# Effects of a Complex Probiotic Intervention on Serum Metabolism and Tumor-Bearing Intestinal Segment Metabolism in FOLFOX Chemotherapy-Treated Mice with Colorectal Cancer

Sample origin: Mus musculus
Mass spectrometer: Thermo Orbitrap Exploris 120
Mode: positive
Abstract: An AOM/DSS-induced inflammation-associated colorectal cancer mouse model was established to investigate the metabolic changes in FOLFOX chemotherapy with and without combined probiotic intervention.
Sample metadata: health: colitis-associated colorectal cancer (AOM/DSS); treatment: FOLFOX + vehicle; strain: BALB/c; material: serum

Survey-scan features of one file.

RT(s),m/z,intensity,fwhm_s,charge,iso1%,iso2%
7,74.094,1.0e5,7,-,-,-
12,133.052,3.1e5,2,-,-,-
14,532.355,2.8e6,3,-,-,-
15,1016.769,2.7e6,2,-,-,-
15,898.784,3.2e6,3,1,62,-
15,812.654,2.9e6,3,-,-,-
15,664.586,2.0e6,3,-,-,-
15,870.755,1.8e6,3,1,55,-
15,916.739,1.6e6,3,-,-,-
15,814.669,1.6e6,3,-,-,-
16,874.784,2.1e6,3,1,54,-
16,604.462,1.8e6,3,-,-,-
16,367.336,1.8e6,2,-,-,-
16,618.477,7.4e5,3,-,-,-
16,99.092,5.5e5,11,-,-,-
17,642.516,1.3e6,3,-,-,-
17,496.420,1.1e6,3,-,-,-
17,628.498,1.1e6,3,-,-,-
17,614.484,7.0e5,3,-,-,-
19,184.073,3.3e6,3,-,-,-
19,84.396,3.3e6,2,-,-,-
19,782.664,2.9e6,2,-,-,-
19,90.065,2.8e6,2,-,-,-
19,834.704,2.7e6,2,-,-,-
19,87.288,2.6e6,2,-,-,-
19,744.553,2.6e6,3,1,62,-
19,759.502,2.1e6,3,-,-,-
19,834.684,2.1e6,2,-,-,-
19,767.577,1.8e6,2,-,-,-
19,87.624,1.8e6,2,-,-,-
19,87.510,1.8e6,3,-,-,-
19,818.606,1.7e6,3,1,46,-
19,746.567,1.6e6,4,1,54,-
19,87.062,1.5e6,2,-,-,-
19,787.678,1.4e6,3,-,-,-
19,770.567,1.3e6,3,-,-,-
19,795.609,1.3e6,3,-,-,-
19,793.556,1.0e6,3,-,-,-
19,742.574,9.7e5,2,-,-,-
19,860.615,9.6e5,3,-,-,-
19,196.652,6.7e5,3,-,-,-
19,748.529,1.5e6,3,-,-,-
19,84.733,1.4e6,3,-,-,-
19,744.590,1.4e6,7,-,-,-
19,764.522,1.4e6,4,1,56,-
19,768.551,1.3e6,4,1,66,-
19,846.530,1.3e6,5,-,-,-
19,87.736,1.3e6,3,-,-,-
19,81.619,1.2e6,3,-,-,-
19,748.580,9.3e5,3,-,-,-
19,822.537,8.6e5,5,-,-,-
19,720.588,7.6e5,3,-,-,-
19,90.403,7.1e5,3,-,-,-
19,776.566,7.0e5,4,-,-,-
19,724.528,6.8e5,3,-,-,-
19,795.570,5.8e5,4,-,-,-
20,856.582,3.1e6,5,1,57,-
20,848.556,2.5e6,5,1,50,-
20,820.526,2.4e6,5,-,-,-
20,872.557,2.2e6,5,1,49,-
20,755.606,2.0e6,3,-,-,-
20,87.625,2.0e6,4,-,-,-
20,781.621,1.6e6,3,-,-,-
20,89.738,1.6e6,3,-,-,-
20,829.616,1.1e6,3,-,-,-
20,779.607,9.5e5,3,-,-,-
20,752.558,8.5e5,3,-,-,-
20,89.849,8.3e5,3,-,-,-
20,831.634,7.8e5,3,-,-,-
20,753.592,7.0e5,3,-,-,-
20,86.728,5.3e5,5,-,-,-
21,757.621,2.9e6,3,-,-,-
21,727.575,2.3e6,3,1,36,-
21,783.636,2.3e6,3,1,39,-
21,251.185,2.2e6,5,-,-,-
21,460.269,2.0e6,2,-,-,-
21,78.287,1.5e6,3,-,-,-
21,717.591,1.3e6,3,-,-,-
21,259.151,1.2e6,4,-,-,-
21,741.529,1.2e6,3,-,-,-
21,426.358,1.2e6,3,1,32,-
21,289.293,1.1e6,5,-,-,-
21,726.561,6.4e5,3,-,-,-
21,81.290,6.3e5,3,-,-,-
21,428.374,5.1e5,3,-,-,-
21,77.951,4.1e5,3,-,-,-
21,275.125,3.4e5,3,-,-,-
21,295.211,2.2e6,4,-,-,-
21,435.395,9.2e5,3,-,-,-
21,83.060,8.4e5,12,-,-,-
21,317.193,3.6e5,3,-,-,-
21,186.149,3.4e5,3,-,-,-
22,172.133,2.6e6,4,-,-,-
22,86.096,1.9e6,3,-,-,-
22,193.143,8.1e5,3,-,-,-
22,90.091,7.3e5,8,-,-,-
22,99.092,7.1e5,12,-,-,-
22,72.081,3.5e5,11,-,-,-
22,109.101,3.4e5,3,-,-,-
22,342.336,3.4e5,3,-,-,-
